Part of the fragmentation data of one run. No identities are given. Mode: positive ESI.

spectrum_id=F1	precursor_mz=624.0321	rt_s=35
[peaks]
622.029 999
540.005 120
558.015 37
477.988 36
$$$$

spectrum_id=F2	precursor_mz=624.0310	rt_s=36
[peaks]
622.029 999
540.004 120
477.987 47
558.015 41
393.970 31
$$$$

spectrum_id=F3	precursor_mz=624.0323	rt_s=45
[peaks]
622.029 999
540.005 120
477.987 45
558.014 40
475.992 34
$$$$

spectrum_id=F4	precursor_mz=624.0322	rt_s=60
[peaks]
622.029 999
540.004 133
477.988 51
558.014 41
393.968 31
$$$$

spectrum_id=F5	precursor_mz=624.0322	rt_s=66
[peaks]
622.029 999
540.005 123
477.988 55
558.015 37
475.991 34
393.970 33
$$$$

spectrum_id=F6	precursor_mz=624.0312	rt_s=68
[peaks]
622.029 999
540.005 116
477.987 48
558.015 40
393.970 33
$$$$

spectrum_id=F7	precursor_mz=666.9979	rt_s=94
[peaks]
622.026 999
623.030 177
540.000 126
393.971 56
478.979 38
602.015 33
$$$$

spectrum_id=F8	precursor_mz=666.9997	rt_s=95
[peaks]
622.027 999
623.028 224
540.005 104
558.017 62
477.987 61
624.036 41
455.986 36
152.059 36
416.980 34
415.971 34
625.024 33
541.010 32
$$$$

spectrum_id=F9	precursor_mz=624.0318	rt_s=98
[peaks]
622.029 999
540.004 125
477.988 55
558.015 43
475.991 42
393.969 32
$$$$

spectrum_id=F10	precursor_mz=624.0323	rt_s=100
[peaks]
622.029 999
540.004 112
477.988 46
558.014 40
$$$$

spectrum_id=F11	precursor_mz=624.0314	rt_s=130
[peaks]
622.028 999
540.005 129
477.988 49
558.014 41
393.969 33
$$$$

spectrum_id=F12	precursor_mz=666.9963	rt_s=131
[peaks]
622.026 999
623.030 193
540.004 102
558.019 61
602.020 61
477.985 39
355.154 38
475.991 35
331.951 35
341.139 31
391.969 30
$$$$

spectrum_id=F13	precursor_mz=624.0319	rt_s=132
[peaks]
622.029 999
540.004 118
477.988 49
558.014 42
475.992 31
393.971 31
$$$$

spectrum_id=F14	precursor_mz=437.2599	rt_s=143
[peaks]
399.232 999
253.165 490
129.099 312
211.153 290
329.176 223
201.123 213
225.120 213
195.109 209
311.162 199
147.110 190
371.231 184
115.088 180
270.195 176
258.145 168
159.973 166
130.085 164
155.085 164
169.136 162
121.077 160
187.146 154
437.261 148
161.098 144
$$$$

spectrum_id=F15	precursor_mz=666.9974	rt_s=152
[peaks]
622.024 999
623.027 224
540.005 182
558.007 78
520.009 65
136.062 64
602.049 57
152.056 55
413.977 52
340.038 47
388.413 44
223.078 44
386.954 44
548.335 42
374.827 41
312.052 41
231.121 40
455.994 40
370.078 39
543.259 39
506.138 35
624.033 35
$$$$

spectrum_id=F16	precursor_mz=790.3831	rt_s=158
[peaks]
790.380 999
729.921 218
627.321 184
709.940 168
270.141 165
521.256 137
155.082 129
177.062 124
288.144 119
349.122 116
356.203 116
425.188 115
350.177 111
457.989 111
586.609 110
282.154 108
424.201 108
136.062 107
416.182 107
411.988 105
448.047 105
520.183 103
$$$$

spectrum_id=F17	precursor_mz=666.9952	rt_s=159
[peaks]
622.027 999
623.030 198
540.004 155
535.274 53
558.029 50
278.696 43
452.201 42
477.982 41
624.033 39
609.204 39
254.138 38
312.050 38
514.387 37
432.507 36
450.221 36
185.121 35
455.763 35
185.094 35
226.108 35
291.961 35
244.130 34
352.966 34
$$$$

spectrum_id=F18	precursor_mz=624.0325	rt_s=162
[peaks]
622.029 999
540.005 117
477.988 48
558.014 39
475.993 30
$$$$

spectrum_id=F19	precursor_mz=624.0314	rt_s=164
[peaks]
622.029 999
540.005 107
477.989 52
558.014 39
$$$$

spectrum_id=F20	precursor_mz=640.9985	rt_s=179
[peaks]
602.021 999
129.102 332
208.109 298
110.071 261
582.003 212
159.108 202
173.127 198
209.090 185
312.137 165
246.984 161
444.398 155
497.999 155
446.685 153
145.059 151
183.111 151
462.480 151
465.739 151
614.328 151
189.082 149
308.991 149
213.084 147
235.140 147
$$$$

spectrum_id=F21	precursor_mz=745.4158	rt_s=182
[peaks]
745.415 999
615.664 309
129.102 288
364.190 262
253.164 246
599.355 239
497.084 199
546.336 194
545.305 185
478.205 182
519.204 182
156.092 178
356.380 178
545.867 171
173.124 166
592.352 164
195.124 159
240.132 159
448.733 159
137.061 157
406.719 154
453.944 152
$$$$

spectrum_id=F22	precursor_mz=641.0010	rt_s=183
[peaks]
602.024 999
597.968 326
195.115 273
129.101 269
459.194 253
159.113 250
136.083 220
154.079 214
466.228 200
401.202 193
539.795 191
102.096 186
349.154 179
382.198 179
460.695 172
370.151 170
491.449 170
483.043 168
578.592 168
297.164 165
603.027 165
604.014 165
$$$$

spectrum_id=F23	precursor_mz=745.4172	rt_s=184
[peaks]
745.417 999
225.122 156
253.164 131
400.241 115
399.236 101
617.365 93
705.983 90
355.195 82
254.170 76
56.931 74
243.128 70
508.767 68
619.809 66
481.272 64
577.073 64
229.149 63
240.103 63
564.120 63
630.669 63
411.000 62
503.303 62
132.060 61
$$$$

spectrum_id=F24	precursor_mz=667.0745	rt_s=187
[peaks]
622.026 999
129.103 350
623.038 222
110.071 111
540.008 100
136.059 99
152.051 73
130.050 70
253.091 70
368.112 68
475.991 68
201.123 65
350.681 63
173.127 62
634.403 62
490.705 59
409.160 54
436.028 54
231.094 54
245.077 54
443.243 53
115.089 52
$$$$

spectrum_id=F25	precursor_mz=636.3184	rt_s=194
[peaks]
203.103 999
133.059 577
535.268 464
246.121 448
127.086 439
445.250 388
155.082 378
187.069 336
235.117 329
251.154 324
185.089 299
340.158 294
129.099 273
535.778 252
134.066 243
213.085 243
212.138 240
351.204 236
172.106 231
183.149 226
110.069 224
283.134 224
$$$$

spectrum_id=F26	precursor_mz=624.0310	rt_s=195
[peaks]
622.029 999
540.005 114
477.988 52
558.014 37
475.991 36
393.969 34
$$$$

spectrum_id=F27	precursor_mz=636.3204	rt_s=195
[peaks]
203.102 999
127.085 330
185.093 246
155.082 210
283.136 206
265.134 205
172.107 194
340.161 178
251.148 172
129.103 140
133.057 138
213.084 134
183.146 132
284.142 122
110.072 121
197.128 112
170.057 111
283.093 108
361.203 108
246.126 107
332.172 106
349.227 106
$$$$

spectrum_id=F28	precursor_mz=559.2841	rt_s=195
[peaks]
203.101 999
129.102 327
500.219 319
159.090 280
155.082 256
266.111 239
472.230 238
449.229 236
110.071 230
169.062 195
168.080 194
185.094 182
204.101 179
159.114 177
213.085 173
499.233 173
186.090 165
183.149 157
231.123 157
152.060 151
251.148 150
445.260 149
$$$$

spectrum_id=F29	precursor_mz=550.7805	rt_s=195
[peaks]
159.112 999
173.130 293
110.071 240
187.107 232
130.107 226
212.098 179
243.143 179
129.102 174
340.194 163
441.704 156
227.141 155
258.150 155
226.117 154
340.161 150
215.136 147
169.101 146
203.102 146
468.197 143
492.208 138
141.100 133
394.241 133
136.075 129
$$$$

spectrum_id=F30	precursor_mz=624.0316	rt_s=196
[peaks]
622.029 999
540.004 111
477.988 48
558.015 34
$$$$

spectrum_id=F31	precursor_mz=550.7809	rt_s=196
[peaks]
159.112 999
187.107 334
226.117 245
129.101 223
203.105 192
214.120 153
439.262 144
420.186 129
340.198 125
212.103 123
110.069 113
115.050 107
171.110 105
292.089 102
136.063 100
159.087 94
400.711 93
185.057 92
332.167 92
441.206 91
157.132 91
246.075 91
$$$$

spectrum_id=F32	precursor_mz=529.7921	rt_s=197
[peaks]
173.127 999
201.122 765
272.159 365
129.102 303
214.120 275
110.071 241
186.123 219
143.079 217
235.118 207
120.079 200
527.288 165
129.062 163
187.107 163
183.116 158
115.090 155
174.130 155
255.145 150
328.198 146
159.111 142
226.116 142
169.099 138
258.136 134
$$$$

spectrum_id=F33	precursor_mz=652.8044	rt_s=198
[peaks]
129.101 999
226.116 626
652.806 341
244.127 327
544.203 314
258.145 297
213.084 284
389.233 208
130.088 199
147.114 199
276.151 197
316.133 177
110.070 176
227.071 162
155.079 160
152.058 159
332.126 148
387.164 141
546.276 141
510.251 137
259.145 135
184.104 132
$$$$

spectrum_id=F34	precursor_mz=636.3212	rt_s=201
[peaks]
203.102 999
155.081 292
127.086 166
502.282 150
283.137 129
172.109 120
226.116 111
389.194 91
185.091 87
212.136 87
332.171 84
323.136 82
601.340 82
235.117 81
213.086 78
340.161 75
110.071 70
318.125 69
167.117 69
500.226 66
535.277 66
204.106 63
$$$$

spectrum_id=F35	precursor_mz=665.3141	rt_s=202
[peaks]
622.026 999
623.024 253
129.100 226
136.073 147
540.009 128
110.072 123
253.090 110
349.124 91
224.104 85
323.140 85
231.120 84
478.007 82
313.191 79
201.122 77
302.105 74
159.075 74
355.154 74
533.235 74
137.078 71
169.128 71
407.221 69
316.146 68
$$$$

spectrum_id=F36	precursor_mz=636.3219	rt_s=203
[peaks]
203.102 999
155.081 187
127.086 148
204.104 148
283.140 132
185.092 122
340.161 107
235.118 105
318.129 91
213.088 86
110.071 79
172.107 76
502.276 76
265.129 69
266.113 67
226.118 66
101.070 64
389.192 61
348.200 60
472.228 58
300.117 56
601.343 56
$$$$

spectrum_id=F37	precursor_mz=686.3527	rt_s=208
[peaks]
183.149 999
203.102 781
211.143 445
231.098 445
136.073 366
129.103 361
466.233 338
240.174 295
328.147 291
279.141 277
219.132 259
226.116 229
584.357 218
169.096 213
356.194 213
614.316 211
132.076 204
584.317 204
439.255 202
387.187 200
456.251 200
658.336 191
$$$$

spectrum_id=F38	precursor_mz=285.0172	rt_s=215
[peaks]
108.043 999
156.009 820
92.048 171
130.015 145
109.046 62
157.012 54
132.011 41
$$$$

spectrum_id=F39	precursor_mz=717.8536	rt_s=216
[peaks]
129.100 999
244.126 267
213.083 260
226.114 240
240.131 238
130.102 210
585.240 165
183.145 158
185.091 157
344.123 145
102.053 133
337.144 122
201.083 121
171.073 105
217.077 102
212.102 102
181.093 101
209.090 101
216.132 100
184.104 95
173.092 92
243.104 91
$$$$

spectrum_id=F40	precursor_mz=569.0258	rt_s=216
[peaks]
156.009 999
285.016 711
287.014 190
286.020 104
108.043 96
157.012 90
158.006 37
288.014 33
$$$$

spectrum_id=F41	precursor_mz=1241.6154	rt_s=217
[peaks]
129.100 999
1241.616 916
244.125 286
226.117 255
355.156 170
373.168 133
130.103 99
313.182 96
245.130 94
344.122 89
491.206 87
240.128 79
187.069 77
227.119 77
341.143 75
195.074 73
619.292 71
295.135 70
1238.602 70
1215.136 64
386.193 62
341.175 60
$$$$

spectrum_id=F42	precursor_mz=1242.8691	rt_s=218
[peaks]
129.100 999
1241.358 550
1241.110 351
244.123 234
355.155 213
226.114 201
946.941 180
130.106 135
1242.860 113
187.068 104
432.192 102
1050.600 102
656.353 99
101.067 98
1189.372 98
1241.273 98
227.119 90
258.100 90
200.105 88
1148.098 88
373.167 87
772.928 85
$$$$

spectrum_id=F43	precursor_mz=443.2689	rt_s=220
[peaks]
129.101 999
143.117 705
173.128 444
171.112 432
242.185 420
262.139 379
184.107 347
212.104 325
147.112 307
140.070 295
382.207 290
432.244 278
294.145 270
130.086 253
311.170 247
270.180 235
327.204 232
228.131 223
185.091 216
157.097 205
195.073 194
414.234 185
$$$$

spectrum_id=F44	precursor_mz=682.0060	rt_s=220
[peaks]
159.092 999
110.071 428
129.103 412
622.031 307
373.207 271
160.092 252
157.096 250
115.085 239
266.121 230
175.115 225
652.317 204
187.087 196
104.056 191
185.127 181
329.151 175
130.105 173
651.814 173
186.124 171
102.056 168
143.086 163
175.063 160
404.206 160
$$$$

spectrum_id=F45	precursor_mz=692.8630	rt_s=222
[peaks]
203.102 999
318.131 232
692.855 224
506.759 212
507.266 205
226.120 181
227.119 155
283.137 150
110.070 149
129.101 148
364.194 146
332.171 144
120.083 135
602.032 135
341.164 133
204.106 128
155.084 125
535.268 125
106.048 122
449.253 121
115.086 119
284.137 119
$$$$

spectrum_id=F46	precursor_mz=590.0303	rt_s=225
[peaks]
129.102 999
240.133 377
226.119 316
120.079 310
213.051 267
148.060 223
472.272 222
130.047 214
424.221 210
344.128 199
175.113 193
110.072 187
155.079 187
213.083 185
113.069 183
215.139 173
173.092 169
185.056 168
125.074 162
212.117 161
312.119 158
460.246 158
$$$$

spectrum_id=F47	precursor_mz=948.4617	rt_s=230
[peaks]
316.113 999
387.150 546
227.066 426
245.077 232
288.118 217
388.152 148
317.117 132
301.149 131
129.102 99
187.071 93
486.217 85
286.101 78
217.080 75
159.078 72
133.059 63
143.117 62
814.377 60
258.107 58
298.102 53
948.456 50
215.101 45
169.095 42
$$$$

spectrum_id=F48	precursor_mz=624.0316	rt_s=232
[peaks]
622.028 999
540.005 115
477.987 55
558.015 40
475.992 30
$$$$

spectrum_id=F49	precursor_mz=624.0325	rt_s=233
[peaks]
622.029 999
540.005 112
477.988 48
558.015 38
475.991 33
$$$$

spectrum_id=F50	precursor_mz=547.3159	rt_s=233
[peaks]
226.118 999
129.102 986
490.262 706
325.186 702
361.218 632
181.099 601
245.123 583
171.111 496
198.124 474
201.122 440
491.257 423
326.190 402
175.118 367
229.114 349
183.147 340
344.188 331
115.085 324
136.075 311
159.095 310
169.095 308
297.197 270
272.158 268
$$$$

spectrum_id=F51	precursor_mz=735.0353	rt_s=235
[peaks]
447.229 999
578.272 747
129.101 633
706.325 632
243.108 502
334.135 441
558.256 427
186.123 374
175.119 346
230.111 335
607.301 329
272.136 313
175.073 299
157.061 284
136.078 262
101.071 259
317.107 259
445.166 250
203.067 228
579.272 228
315.164 225
132.075 223
$$$$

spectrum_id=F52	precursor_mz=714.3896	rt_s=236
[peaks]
529.314 999
147.074 668
129.101 654
529.815 647
714.390 567
129.063 420
187.071 387
282.101 338
385.742 335
217.087 321
110.071 317
136.072 317
130.051 305
127.085 288
120.081 260
215.138 257
562.296 255
637.305 255
157.100 253
159.077 250
566.242 250
699.281 236
$$$$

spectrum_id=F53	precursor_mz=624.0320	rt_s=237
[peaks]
622.029 999
540.005 120
477.988 48
558.015 45
393.969 34
$$$$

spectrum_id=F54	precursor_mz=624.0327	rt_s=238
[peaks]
622.029 999
540.005 116
477.988 54
558.016 40
393.969 36
475.992 34
$$$$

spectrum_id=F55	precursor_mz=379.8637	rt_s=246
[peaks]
129.101 999
120.079 675
242.132 329
103.056 301
201.068 297
233.095 292
227.103 266
130.084 261
200.138 252
229.060 222
195.114 220
331.212 220
167.117 219
147.110 217
165.099 215
104.054 203
186.131 203
313.206 192
155.116 187
199.105 184
228.134 184
121.080 182
$$$$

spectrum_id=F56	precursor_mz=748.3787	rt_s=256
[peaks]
203.102 999
564.274 131
318.128 130
283.140 121
396.222 102
226.118 83
204.105 79
172.108 71
507.256 69
185.091 66
213.087 53
730.385 52
502.272 47
115.086 46
127.086 43
155.081 43
235.118 42
300.120 40
565.279 40
$$$$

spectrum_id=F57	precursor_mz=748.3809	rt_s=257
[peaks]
203.102 999
396.223 150
318.129 122
283.139 121
564.277 120
226.118 120
172.108 118
730.385 89
204.104 88
155.081 79
507.256 76
185.092 61
127.086 59
213.086 59
565.278 53
502.274 47
115.087 46
445.254 37
110.070 36
235.118 34
731.388 33
389.189 32
$$$$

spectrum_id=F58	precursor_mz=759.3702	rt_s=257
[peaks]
203.102 999
759.366 262
459.215 230
658.321 201
283.139 157
411.147 148
658.826 140
459.713 123
445.215 123
564.277 117
515.760 116
318.128 111
172.106 101
225.083 98
396.225 95
226.119 95
510.215 92
185.092 91
204.106 87
565.288 86
586.256 81
340.109 75
$$$$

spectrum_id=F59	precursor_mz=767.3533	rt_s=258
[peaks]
666.303 999
666.805 654
630.313 599
767.353 566
630.818 333
129.104 271
594.791 225
559.273 219
667.309 216
669.317 184
453.204 182
453.698 153
595.299 135
509.745 135
261.127 134
631.314 132
203.100 127
283.137 117
559.769 113
172.111 110
667.818 108
633.317 107
$$$$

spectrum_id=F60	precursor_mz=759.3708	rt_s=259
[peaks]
203.101 999
459.213 255
658.317 240
759.363 235
411.148 211
396.223 195
204.107 188
226.117 187
318.127 187
515.753 185
586.260 173
129.103 170
445.215 150
459.711 147
185.089 140
136.075 140
213.086 134
564.275 132
658.820 128
328.167 121
243.134 120
110.071 117
$$$$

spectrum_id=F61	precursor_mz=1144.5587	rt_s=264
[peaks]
459.207 999
330.165 824
227.101 535
685.301 484
453.196 448
217.081 434
189.087 399
331.169 383
129.104 340
679.304 335
199.145 326
431.214 301
636.345 273
460.211 264
425.167 262
700.871 223
991.873 223
228.168 216
550.246 216
199.104 214
228.105 214
353.227 198
$$$$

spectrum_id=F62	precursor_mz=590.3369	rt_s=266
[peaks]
213.087 999
173.129 865
201.121 760
129.100 711
104.053 499
143.082 390
226.156 370
229.115 365
191.083 361
141.099 358
344.140 326
441.197 302
283.175 290
528.351 279
183.107 266
186.118 247
171.109 235
526.289 222
155.080 218
321.201 218
294.129 211
479.948 211
$$$$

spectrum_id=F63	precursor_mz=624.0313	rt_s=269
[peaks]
622.029 999
540.005 106
477.988 51
558.014 38
475.992 32
$$$$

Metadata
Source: Homo sapiens
MS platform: maXis
Sample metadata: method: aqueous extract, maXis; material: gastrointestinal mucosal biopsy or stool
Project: Human dataset
Keywords: Human, Gastrointestinal tract
